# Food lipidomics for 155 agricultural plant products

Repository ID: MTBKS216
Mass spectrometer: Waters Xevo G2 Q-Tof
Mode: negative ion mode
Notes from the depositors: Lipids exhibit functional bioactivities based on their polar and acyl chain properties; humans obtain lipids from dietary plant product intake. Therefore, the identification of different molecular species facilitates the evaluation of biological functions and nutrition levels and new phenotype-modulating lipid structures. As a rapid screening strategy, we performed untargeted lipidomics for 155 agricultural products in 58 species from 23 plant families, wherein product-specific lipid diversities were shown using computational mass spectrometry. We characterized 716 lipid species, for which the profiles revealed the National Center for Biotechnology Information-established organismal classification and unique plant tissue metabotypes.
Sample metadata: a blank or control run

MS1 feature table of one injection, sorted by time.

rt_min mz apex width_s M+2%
14.37 234.760 1.8e2 5 -
14.37 125.900 1.5e2 3 -
14.37 230.767 1.3e2 2 -
14.38 256.950 2.4e2 5 -
14.38 182.836 2.2e2 2 -
14.38 123.901 1.7e2 1 -
14.38 142.877 1.4e2 2 -
14.39 109.034 4.3e2 1 -
14.39 341.044 2.4e2 2 -
14.39 232.763 2.5e2 5 -
14.40 162.840 3.0e2 2 -
14.41 210.900 4.2e2 3 -
14.41 320.720 2.6e2 3 -
14.41 146.935 1.9e2 6 -
14.41 276.740 2.4e2 2 -
14.42 187.863 4.6e2 5 -
14.43 144.882 3.0e2 3 -
14.43 143.869 1.4e2 3 -
14.43 134.987 1.4e2 5 -
14.43 430.621 1.3e2 3 -
14.43 313.058 3.4e2 2 -
14.44 295.045 4.2e2 3 -
14.44 214.879 2.9e2 2 -
14.44 320.716 3.7e2 3 -
14.44 182.954 2.0e2 6 -
14.45 160.841 4.6e2 2 -
14.46 123.900 1.5e2 1 -
14.46 164.841 1.2e2 2 -
14.47 124.053 1.3e2 1 -
